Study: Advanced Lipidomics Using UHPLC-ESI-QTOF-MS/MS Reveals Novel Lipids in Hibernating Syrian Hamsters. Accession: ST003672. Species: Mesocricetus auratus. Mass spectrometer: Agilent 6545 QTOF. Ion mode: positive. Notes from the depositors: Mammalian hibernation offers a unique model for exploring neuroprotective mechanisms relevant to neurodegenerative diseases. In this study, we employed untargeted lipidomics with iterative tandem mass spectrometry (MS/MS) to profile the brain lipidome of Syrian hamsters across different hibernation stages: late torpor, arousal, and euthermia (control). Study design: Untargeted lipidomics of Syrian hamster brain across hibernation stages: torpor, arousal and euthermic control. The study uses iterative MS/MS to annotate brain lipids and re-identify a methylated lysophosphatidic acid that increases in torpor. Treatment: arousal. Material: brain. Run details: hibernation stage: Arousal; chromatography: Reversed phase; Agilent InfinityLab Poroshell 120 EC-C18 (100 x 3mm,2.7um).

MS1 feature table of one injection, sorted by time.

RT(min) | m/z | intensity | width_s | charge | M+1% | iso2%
16.17 | 215.983 | 7.9e2 | 71 | - | - | -
16.17 | 337.179 | 7.9e2 | 158 | - | - | -
16.17 | 990.984 | 6.3e2 | 9 | - | - | -
16.17 | 306.306 | 5.3e2 | 33 | - | - | -
16.17 | 680.481 | 5.2e2 | 9 | - | - | -
16.19 | 227.217 | 6.6e2 | 25 | - | - | -
16.19 | 469.316 | 5.6e2 | 19 | - | - | -
16.19 | 550.988 | 5.5e2 | 43 | - | - | -
16.19 | 226.185 | 5.4e2 | 7 | - | - | -
16.19 | 297.202 | 5.2e2 | 21 | - | - | -
16.20 | 110.083 | 7.1e2 | 7 | - | - | -
16.20 | 453.165 | 6.3e2 | 49 | - | - | -
16.22 | 465.388 | 9.1e2 | 14 | - | - | -
16.22 | 430.292 | 6.1e2 | 44 | - | - | -
16.22 | 284.179 | 5.7e2 | 40 | - | - | -
16.22 | 351.194 | 5.7e2 | 32 | - | - | -
16.22 | 242.975 | 5.7e2 | 14 | - | - | -
16.24 | 367.033 | 8.6e2 | 136 | - | - | -
16.24 | 645.497 | 7.7e2 | 334 | - | - | -
16.24 | 116.107 | 5.7e2 | 63 | - | - | -
16.25 | 457.411 | 7.4e2 | 170 | - | - | -
16.25 | 142.158 | 6.4e2 | 49 | - | - | -
16.25 | 697.651 | 6.0e2 | 67 | - | - | -
16.25 | 586.462 | 5.9e2 | 50 | - | - | -
16.25 | 759.653 | 5.5e2 | 31 | - | - | -
16.27 | 935.875 | 2.0e3 | 22 | - | - | -
16.27 | 244.954 | 1.3e3 | 174 | - | - | -
16.27 | 436.385 | 6.6e2 | 64 | - | - | -
16.27 | 696.437 | 6.4e2 | 63 | - | - | -
16.29 | 226.990 | 1.4e3 | 71 | - | - | -
16.29 | 522.953 | 7.8e2 | 180 | - | - | -
16.29 | 937.884 | 6.0e2 | 16 | - | - | -
16.29 | 538.947 | 5.3e2 | 31 | - | - | -
16.30 | 178.134 | 1.1e3 | 319 | - | - | -
16.30 | 894.845 | 9.6e2 | 26 | 1 | 56 | -
16.30 | 366.996 | 8.7e2 | 306 | - | - | -
16.30 | 329.018 | 7.9e2 | 125 | - | - | -
16.30 | 361.366 | 5.8e2 | 32 | - | - | -
16.32 | 123.117 | 6.1e2 | 12 | - | - | -
16.32 | 372.347 | 5.2e2 | 10 | - | - | -
16.34 | 215.983 | 6.5e2 | 49 | - | - | -
16.34 | 108.081 | 5.5e2 | 27 | - | - | -
16.34 | 379.281 | 5.4e2 | 20 | - | - | -
16.34 | 179.035 | 5.3e2 | 21 | - | - | -
16.34 | 187.032 | 5.2e2 | 10 | - | - | -
16.35 | 270.967 | 6.0e2 | 42 | - | - | -
16.35 | 525.015 | 5.9e2 | 25 | - | - | -
16.37 | 961.890 | 8.5e2 | 26 | 1 | 68 | -
16.37 | 850.987 | 5.3e2 | 49 | - | - | -
16.39 | 485.440 | 6.9e2 | 247 | - | - | -
16.39 | 689.522 | 6.1e2 | 51 | - | - | -
16.39 | 165.138 | 6.1e2 | 69 | - | - | -
16.39 | 702.974 | 6.1e2 | 64 | - | - | -
16.39 | 270.315 | 5.8e2 | 22 | - | - | -
16.39 | 256.300 | 5.3e2 | 47 | - | - | -
16.40 | 171.156 | 2.3e3 | 381 | - | - | -
16.40 | 442.337 | 6.8e2 | 12 | - | - | -
16.40 | 273.184 | 6.4e2 | 72 | - | - | -
16.40 | 172.132 | 5.6e2 | 26 | - | - | -
16.42 | 276.144 | 2.3e3 | 384 | - | - | -
16.42 | 120.984 | 7.4e2 | 99 | - | - | -
16.42 | 484.384 | 6.9e2 | 86 | - | - | -
16.42 | 987.905 | 5.4e2 | 24 | - | - | -
16.42 | 258.278 | 5.3e2 | 6 | - | - | -
16.44 | 128.126 | 1.2e3 | 12 | - | - | -
16.44 | 465.388 | 7.4e2 | 6 | - | - | -
16.44 | 550.990 | 6.3e2 | 7 | - | - | -
16.44 | 383.027 | 6.3e2 | 9 | - | - | -
16.45 | 936.878 | 1.3e3 | 23 | - | - | -
16.45 | 443.345 | 8.7e2 | 155 | - | - | -
16.47 | 185.169 | 9.1e2 | 104 | - | - | -
16.49 | 140.126 | 1.9e3 | 376 | - | - | -
16.49 | 686.982 | 1.1e3 | 286 | - | - | -
16.49 | 136.112 | 6.9e2 | 58 | - | - | -
16.49 | 137.107 | 5.3e2 | 7 | - | - | -
16.50 | 334.223 | 5.8e2 | 27 | - | - | -
16.52 | 166.123 | 5.3e2 | 20 | - | - | -
16.54 | 279.159 | 7.4e2 | 263 | - | - | -
16.54 | 214.982 | 6.9e2 | 38 | - | - | -
16.54 | 150.127 | 5.6e2 | 9 | - | - | -
16.55 | 300.290 | 6.7e2 | 18 | - | - | -
16.55 | 715.013 | 5.2e2 | 8 | - | - | -
16.55 | 464.320 | 5.2e2 | 15 | - | - | -
16.57 | 464.994 | 1.9e3 | 334 | - | - | -
16.57 | 131.162 | 1.3e3 | 365 | - | - | -
16.59 | 585.445 | 5.8e2 | 21 | - | - | -
16.60 | 101.060 | 6.3e2 | 14 | - | - | -
16.60 | 466.369 | 6.2e2 | 102 | - | - | -
16.60 | 1005.003 | 5.4e2 | 6 | - | - | -
16.60 | 667.644 | 5.2e2 | 24 | - | - | -
16.62 | 506.390 | 1.5e3 | 411 | - | - | -
16.62 | 196.181 | 1.1e3 | 120 | - | - | -
16.62 | 617.007 | 5.5e2 | 64 | - | - | -
16.64 | 882.976 | 6.2e2 | 144 | - | - | -
16.65 | 415.273 | 7.2e2 | 107 | - | - | -
16.65 | 297.986 | 7.1e2 | 178 | - | - | -
16.65 | 165.138 | 6.5e2 | 15 | - | - | -
16.65 | 123.092 | 5.7e2 | 32 | - | - | -
16.65 | 344.300 | 5.5e2 | 8 | - | - | -
16.65 | 108.081 | 5.4e2 | 19 | - | - | -
16.65 | 144.102 | 5.4e2 | 12 | - | - | -
16.65 | 186.221 | 5.3e2 | 8 | - | - | -
16.65 | 494.566 | 5.2e2 | 19 | - | - | -
16.67 | 285.335 | 1.1e3 | 170 | - | - | -
16.67 | 358.367 | 5.2e2 | 23 | - | - | -
16.69 | 988.913 | 5.5e2 | 26 | - | - | -
16.70 | 652.411 | 9.0e2 | 129 | - | - | -
16.70 | 506.961 | 5.9e2 | 28 | - | - | -
16.70 | 383.028 | 5.7e2 | 16 | - | - | -
16.70 | 558.441 | 5.5e2 | 11 | - | - | -
16.70 | 893.828 | 5.2e2 | 19 | - | - | -
16.72 | 371.228 | 8.0e2 | 31 | - | - | -
16.72 | 392.354 | 6.2e2 | 10 | - | - | -
16.72 | 137.107 | 5.9e2 | 13 | - | - | -
16.72 | 484.411 | 5.5e2 | 47 | - | - | -
16.72 | 103.955 | 5.5e2 | 13 | - | - | -
16.72 | 787.017 | 5.3e2 | 24 | - | - | -
16.74 | 227.000 | 1.3e3 | 10 | - | - | -
16.74 | 312.362 | 1.2e3 | 335 | - | - | -
16.74 | 516.419 | 8.8e2 | 321 | - | - | -
16.74 | 498.400 | 5.9e2 | 21 | - | - | -
16.75 | 381.340 | 7.6e2 | 154 | - | - | -
16.75 | 251.185 | 6.2e2 | 55 | - | - | -
16.75 | 214.983 | 5.6e2 | 12 | - | - | -
16.75 | 258.279 | 5.6e2 | 21 | - | - | -
16.75 | 409.002 | 5.5e2 | 13 | - | - | -
16.75 | 590.534 | 5.4e2 | 19 | - | - | -
16.75 | 538.397 | 5.3e2 | 13 | - | - | -
16.77 | 327.002 | 1.1e3 | 342 | - | - | -
16.77 | 110.084 | 8.3e2 | 26 | - | - | -
16.77 | 177.014 | 6.8e2 | 35 | - | - | -
16.77 | 550.628 | 6.7e2 | 97 | - | - | -
16.77 | 187.032 | 6.2e2 | 22 | - | - | -
16.77 | 523.430 | 5.8e2 | 25 | - | - | -
16.80 | 246.952 | 6.2e2 | 14 | - | - | -
16.80 | 439.145 | 5.7e2 | 8 | - | - | -
16.80 | 838.770 | 5.3e2 | 27 | - | - | -
16.82 | 465.388 | 9.6e2 | 59 | - | - | -
16.82 | 737.540 | 5.4e2 | 23 | - | - | -
16.84 | 284.180 | 6.1e2 | 16 | - | - | -
16.84 | 613.475 | 6.1e2 | 23 | - | - | -
16.84 | 703.537 | 5.4e2 | 65 | - | - | -
16.85 | 409.372 | 8.7e2 | 96 | - | - | -
16.85 | 760.578 | 5.3e2 | 42 | - | - | -
16.87 | 975.906 | 1.0e3 | 29 | - | - | -
16.87 | 607.018 | 9.4e2 | 338 | - | - | -
16.87 | 227.217 | 6.7e2 | 16 | - | - | -
16.87 | 465.332 | 6.6e2 | 12 | - | - | -
16.87 | 256.299 | 6.4e2 | 28 | - | - | -
16.87 | 402.232 | 5.7e2 | 22 | - | - | -
16.89 | 416.373 | 7.3e2 | 84 | - | - | -
16.90 | 128.125 | 1.3e3 | 15 | - | - | -
16.90 | 393.008 | 9.3e2 | 330 | - | - | -
16.92 | 929.793 | 3.6e3 | 10 | 1 | 59 | 26
16.92 | 913.819 | 3.2e3 | 9 | 1 | 72 | 23
16.92 | 157.975 | 6.1e2 | 30 | - | - | -
16.94 | 242.007 | 1.3e3 | 270 | - | - | -
16.94 | 240.153 | 6.3e2 | 163 | - | - | -
16.94 | 142.158 | 5.6e2 | 31 | - | - | -
16.94 | 680.479 | 5.3e2 | 39 | - | - | -
16.95 | 538.947 | 5.2e2 | 14 | - | - | -
16.97 | 169.134 | 9.4e2 | 333 | - | - | -
16.97 | 150.127 | 7.5e2 | 25 | - | - | -
16.97 | 549.972 | 6.7e2 | 145 | - | - | -
16.97 | 689.523 | 5.4e2 | 41 | - | - | -
16.99 | 364.342 | 8.6e2 | 343 | - | - | -
16.99 | 624.618 | 5.6e2 | 28 | - | - | -
16.99 | 179.118 | 5.2e2 | 23 | - | - | -
17.00 | 349.020 | 7.2e2 | 7 | - | - | -
17.00 | 810.971 | 6.6e2 | 84 | - | - | -
17.00 | 151.122 | 5.7e2 | 18 | - | - | -
17.02 | 565.363 | 5.3e2 | 20 | - | - | -
17.02 | 613.477 | 5.2e2 | 12 | - | - | -
17.04 | 575.028 | 1.0e3 | 153 | - | - | -
17.04 | 300.289 | 6.3e2 | 48 | - | - | -
17.04 | 214.983 | 5.2e2 | 22 | - | - | -
17.05 | 177.013 | 6.7e2 | 64 | - | - | -
17.05 | 528.437 | 6.2e2 | 12 | - | - | -
17.07 | 388.317 | 1.5e3 | 275 | - | - | -
17.07 | 184.133 | 6.4e2 | 15 | - | - | -
17.07 | 277.146 | 5.9e2 | 10 | - | - | -
17.09 | 976.910 | 7.9e2 | 29 | - | - | -
17.09 | 481.024 | 7.3e2 | 163 | - | - | -
17.09 | 413.266 | 7.2e2 | 110 | - | - | -
17.09 | 415.274 | 6.4e2 | 58 | - | - | -
17.10 | 393.298 | 8.3e2 | 124 | - | - | -
17.10 | 506.958 | 6.0e2 | 39 | - | - | -
17.12 | 126.111 | 2.8e3 | 418 | - | - | -
17.12 | 128.126 | 1.3e3 | 8 | - | - | -
17.12 | 534.996 | 8.4e2 | 291 | - | - | -
17.12 | 436.384 | 5.5e2 | 27 | - | - | -
17.14 | 594.981 | 7.9e2 | 305 | - | - | -
17.15 | 392.354 | 5.4e2 | 17 | - | - | -
17.17 | 226.992 | 1.3e3 | 23 | - | - | -
17.17 | 493.025 | 1.0e3 | 328 | - | - | -
17.17 | 212.201 | 9.1e2 | 235 | - | - | -
17.17 | 270.967 | 7.7e2 | 34 | - | - | -
17.17 | 522.953 | 6.0e2 | 54 | - | - | -
17.17 | 144.102 | 5.9e2 | 26 | - | - | -
17.17 | 525.015 | 5.8e2 | 35 | - | - | -
17.19 | 371.228 | 6.2e2 | 18 | - | - | -
17.20 | 465.332 | 7.4e2 | 22 | - | - | -
17.20 | 355.033 | 6.3e2 | 95 | - | - | -
17.20 | 270.315 | 5.8e2 | 36 | - | - | -
17.20 | 273.184 | 5.4e2 | 32 | - | - | -
17.22 | 271.973 | 1.0e3 | 142 | - | - | -
17.22 | 621.520 | 6.8e2 | 127 | - | - | -
17.22 | 351.194 | 6.5e2 | 76 | - | - | -
17.24 | 110.084 | 8.7e2 | 54 | - | - | -
17.24 | 776.571 | 6.8e2 | 75 | - | - | -
17.24 | 333.299 | 5.7e2 | 15 | - | - | -
17.25 | 550.989 | 6.6e2 | 42 | - | - | -
17.27 | 963.906 | 2.1e3 | 26 | 1 | 86 | 28
17.27 | 213.045 | 1.4e3 | 190 | - | - | -
17.27 | 409.003 | 6.9e2 | 61 | - | - | -
17.27 | 449.034 | 6.9e2 | 225 | - | - | -
17.27 | 521.336 | 6.6e2 | 160 | - | - | -
17.27 | 270.996 | 5.4e2 | 5 | - | - | -
17.27 | 423.979 | 5.2e2 | 14 | - | - | -
17.29 | 476.306 | 2.3e3 | 477 | - | - | -
17.29 | 395.356 | 1.2e3 | 347 | - | - | -
17.29 | 922.876 | 8.6e2 | 29 | 1 | 85 | -
17.29 | 151.122 | 8.0e2 | 24 | - | - | -
17.29 | 122.055 | 5.8e2 | 11 | - | - | -
17.29 | 697.652 | 5.5e2 | 43 | - | - | -
17.30 | 268.299 | 9.3e2 | 45 | - | - | -
17.30 | 192.138 | 7.1e2 | 38 | - | - | -
17.30 | 123.091 | 6.3e2 | 14 | - | - | -
17.30 | 613.476 | 5.9e2 | 18 | - | - | -
17.30 | 402.233 | 5.3e2 | 23 | - | - | -
17.34 | 332.331 | 4.6e3 | 431 | - | - | -
17.34 | 227.001 | 1.1e3 | 19 | - | - | -
17.34 | 215.983 | 6.6e2 | 48 | - | - | -
17.34 | 758.986 | 6.0e2 | 51 | - | - | -
17.34 | 383.028 | 5.8e2 | 26 | - | - | -
17.35 | 122.097 | 7.5e2 | 64 | - | - | -
17.35 | 138.091 | 6.4e2 | 135 | - | - | -
17.35 | 702.974 | 5.9e2 | 33 | - | - | -
17.37 | 323.043 | 8.3e2 | 307 | - | - | -
17.37 | 392.355 | 5.5e2 | 18 | - | - | -
17.39 | 128.125 | 1.3e3 | 10 | - | - | -
17.39 | 990.924 | 6.0e2 | 24 | - | - | -
17.39 | 637.623 | 5.2e2 | 8 | - | - | -
17.39 | 458.325 | 5.2e2 | 35 | - | - | -
17.40 | 439.147 | 5.9e2 | 29 | - | - | -
17.42 | 116.107 | 8.1e2 | 13 | - | - | -
17.42 | 101.060 | 6.8e2 | 49 | - | - | -
17.42 | 142.159 | 6.3e2 | 42 | - | - | -
17.42 | 144.102 | 6.1e2 | 25 | - | - | -
17.42 | 270.995 | 5.7e2 | 4 | - | - | -
17.42 | 238.987 | 5.5e2 | 17 | - | - | -
17.42 | 168.152 | 5.4e2 | 8 | - | - | -
17.45 | 378.332 | 5.7e2 | 26 | - | - | -
17.47 | 230.248 | 1.2e3 | 360 | - | - | -
17.49 | 140.143 | 1.2e3 | 344 | - | - | -
17.49 | 185.167 | 7.4e2 | 10 | - | - | -
17.49 | 673.026 | 7.2e2 | 305 | - | - | -
17.49 | 416.373 | 6.9e2 | 34 | - | - | -
17.49 | 361.224 | 5.7e2 | 75 | - | - | -
17.49 | 214.011 | 5.7e2 | 10 | - | - | -
17.49 | 123.092 | 5.3e2 | 8 | - | - | -
17.49 | 774.981 | 5.3e2 | 18 | - | - | -
17.50 | 813.010 | 7.1e2 | 278 | - | - | -
17.50 | 283.012 | 6.6e2 | 37 | - | - | -
17.50 | 184.133 | 5.6e2 | 32 | - | - | -
17.52 | 989.922 | 7.2e2 | 26 | - | - | -
17.52 | 838.769 | 5.2e2 | 22 | - | - | -
17.54 | 226.988 | 1.3e3 | 19 | - | - | -
17.54 | 484.411 | 5.5e2 | 29 | - | - | -
17.57 | 659.512 | 8.7e2 | 344 | - | - | -
17.57 | 797.017 | 7.1e2 | 114 | - | - | -
17.57 | 604.974 | 5.5e2 | 28 | - | - | -
17.59 | 345.232 | 7.3e2 | 30 | - | - | -
17.59 | 521.336 | 5.5e2 | 32 | - | - | -
17.60 | 374.327 | 6.6e2 | 49 | - | - | -
17.60 | 444.309 | 6.0e2 | 24 | - | - | -
17.60 | 281.295 | 5.3e2 | 13 | - | - | -
17.62 | 227.216 | 7.0e2 | 48 | - | - | -
17.62 | 172.133 | 6.4e2 | 17 | - | - | -
17.62 | 776.572 | 5.2e2 | 32 | - | - | -
17.64 | 356.333 | 9.9e2 | 148 | - | - | -
17.64 | 338.255 | 8.1e2 | 257 | - | - | -
17.64 | 358.367 | 6.0e2 | 22 | - | - | -
17.64 | 341.397 | 5.6e2 | 13 | - | - | -
17.65 | 157.170 | 2.3e3 | 387 | - | - | -
17.65 | 258.278 | 5.8e2 | 21 | - | - | -
17.65 | 703.538 | 5.5e2 | 48 | - | - | -
17.65 | 166.123 | 5.4e2 | 24 | - | - | -
17.67 | 100.112 | 1.4e3 | 316 | - | - | -
17.67 | 519.002 | 9.4e2 | 72 | - | - | -
17.67 | 150.127 | 6.9e2 | 33 | - | - | -
17.67 | 226.217 | 6.4e2 | 7 | - | - | -
17.67 | 306.306 | 5.8e2 | 27 | - | - | -
17.67 | 454.373 | 5.7e2 | 28 | - | - | -
17.67 | 333.299 | 5.4e2 | 27 | - | - | -
17.69 | 167.154 | 1.9e3 | 388 | - | - | -
17.69 | 428.376 | 1.0e3 | 349 | - | - | -
17.69 | 166.159 | 9.6e2 | 216 | - | - | -
17.69 | 558.436 | 6.8e2 | 74 | - | - | -
17.69 | 689.522 | 5.9e2 | 31 | - | - | -
17.70 | 112.095 | 2.1e3 | 370 | - | - | -
17.70 | 199.187 | 7.6e2 | 93 | - | - | -
17.72 | 430.291 | 5.9e2 | 14 | - | - | -
17.72 | 601.007 | 5.4e2 | 5 | - | - | -
17.74 | 116.107 | 6.0e2 | 34 | - | - | -
17.74 | 343.132 | 6.0e2 | 22 | - | - | -
17.75 | 467.181 | 5.5e2 | 14 | - | - | -
17.75 | 108.081 | 5.4e2 | 35 | - | - | -
17.75 | 270.315 | 5.4e2 | 24 | - | - | -
17.75 | 379.281 | 5.4e2 | 45 | - | - | -
17.77 | 226.990 | 1.4e3 | 31 | - | - | -
17.77 | 371.229 | 6.1e2 | 45 | - | - | -
17.77 | 866.799 | 5.9e2 | 109 | - | - | -
17.77 | 950.893 | 5.8e2 | 16 | - | - | -
17.79 | 339.037 | 5.2e2 | 13 | - | - | -
17.80 | 333.334 | 1.5e3 | 417 | - | - | -
17.80 | 399.356 | 1.0e3 | 345 | - | - | -
17.80 | 181.170 | 8.3e2 | 151 | - | - | -
17.80 | 151.123 | 6.9e2 | 12 | - | - | -
17.80 | 702.970 | 6.0e2 | 30 | - | - | -
17.82 | 923.012 | 4.7e3 | 280 | - | - | -
17.82 | 105.029 | 4.4e3 | 352 | - | - | -
17.82 | 198.185 | 4.1e3 | 386 | - | - | -
17.82 | 484.384 | 7.2e2 | 9 | - | - | -
17.82 | 498.400 | 6.4e2 | 51 | - | - | -
17.82 | 585.445 | 6.1e2 | 27 | - | - | -
17.82 | 157.975 | 5.9e2 | 14 | - | - | -
17.82 | 183.186 | 5.7e2 | 26 | - | - | -
17.82 | 485.440 | 5.7e2 | 15 | - | - | -
17.82 | 124.085 | 5.5e2 | 9 | - | - | -
17.84 | 383.328 | 5.2e2 | 19 | - | - | -
17.85 | 256.977 | 9.4e2 | 33 | - | - | -
17.85 | 101.060 | 6.4e2 | 20 | - | - | -
17.85 | 273.183 | 5.7e2 | 11 | - | - | -
17.85 | 465.332 | 5.6e2 | 30 | - | - | -
17.85 | 300.289 | 5.4e2 | 15 | - | - | -
17.87 | 296.295 | 8.6e2 | 30 | - | - | -
17.87 | 534.995 | 7.2e2 | 17 | - | - | -
17.87 | 936.894 | 6.6e2 | 24 | 1 | 73 | -
17.87 | 457.290 | 5.8e2 | 17 | - | - | -
17.89 | 136.112 | 6.3e2 | 23 | - | - | -
17.89 | 457.411 | 5.9e2 | 57 | - | - | -
17.89 | 358.207 | 5.6e2 | 32 | - | - | -
17.90 | 977.921 | 1.6e3 | 13 | 1 | 78 | 34
17.90 | 716.551 | 6.9e2 | 205 | - | - | -
17.90 | 599.461 | 6.6e2 | 102 | - | - | -
17.90 | 699.595 | 6.0e2 | 41 | - | - | -
17.90 | 122.097 | 5.6e2 | 25 | - | - | -
17.90 | 443.012 | 5.5e2 | 60 | - | - | -
17.90 | 109.101 | 5.4e2 | 6 | - | - | -
17.90 | 137.107 | 5.4e2 | 16 | - | - | -
17.90 | 533.976 | 5.2e2 | 15 | - | - | -
17.92 | 320.294 | 6.2e2 | 62 | - | - | -
17.92 | 440.358 | 5.8e2 | 82 | - | - | -
17.94 | 546.997 | 2.3e3 | 339 | - | - | -
17.94 | 617.008 | 6.1e2 | 13 | - | - | -
17.94 | 123.092 | 5.8e2 | 17 | - | - | -
17.94 | 850.989 | 5.6e2 | 6 | - | - | -
17.95 | 448.999 | 3.2e3 | 46 | - | - | -
17.95 | 269.035 | 2.8e3 | 350 | - | - | -
17.95 | 405.010 | 2.0e3 | 261 | - | - | -
17.95 | 323.007 | 1.8e3 | 337 | - | - | -
17.95 | 752.991 | 1.4e3 | 27 | - | - | -
17.95 | 768.985 | 1.4e3 | 190 | - | - | -
17.95 | 503.007 | 1.3e3 | 10 | - | - | -
17.95 | 184.980 | 1.2e3 | 7 | - | - | -
17.95 | 313.024 | 9.8e2 | 336 | - | - | -
17.95 | 365.105 | 9.1e2 | 6 | - | - | -
17.95 | 477.030 | 7.2e2 | 164 | - | - | -
17.95 | 876.980 | 5.3e2 | 7 | - | - | -
17.95 | 506.961 | 5.2e2 | 14 | - | - | -
17.97 | 186.995 | 3.5e3 | 361 | - | - | -
17.97 | 531.002 | 2.8e3 | 193 | - | - | -
17.97 | 433.005 | 2.5e3 | 7 | - | - | -
17.97 | 515.008 | 2.4e3 | 5 | - | - | -
17.97 | 572.990 | 2.0e3 | 8 | - | - | -
17.97 | 654.993 | 1.9e3 | 5 | - | - | -
17.97 | 670.988 | 1.7e3 | 65 | - | - | -
17.97 | 351.001 | 1.6e3 | 303 | - | - | -
17.97 | 392.990 | 1.6e3 | 8 | - | - | -
17.97 | 556.996 | 1.5e3 | 6 | - | - | -
17.97 | 736.996 | 1.3e3 | 5 | - | - | -
17.97 | 639.000 | 1.2e3 | 9 | - | - | -
17.97 | 588.985 | 1.1e3 | 174 | - | - | -
17.97 | 474.994 | 7.8e2 | 10 | - | - | -
17.97 | 490.988 | 6.5e2 | 16 | - | - | -
17.97 | 334.222 | 6.2e2 | 28 | - | - | -
17.97 | 559.033 | 6.1e2 | 11 | - | - | -
17.97 | 601.016 | 5.6e2 | 4 | - | - | -
17.97 | 794.976 | 5.5e2 | 7 | - | - | -
17.99 | 228.983 | 2.6e3 | 121 | - | - | -
17.99 | 104.107 | 1.5e3 | 9 | - | - | -
17.99 | 160.974 | 7.3e2 | 6 | - | - | -
17.99 | 214.982 | 6.9e2 | 41 | - | - | -
18.00 | 352.974 | 1.3e3 | 4 | - | - | -
18.00 | 242.976 | 1.2e3 | 8 | - | - | -
18.00 | 270.971 | 1.1e3 | 4 | - | - | -
18.00 | 569.432 | 7.5e2 | 4 | - | - | -
18.00 | 434.978 | 6.1e2 | 4 | - | - | -
18.00 | 200.989 | 5.7e2 | 5 | - | - | -
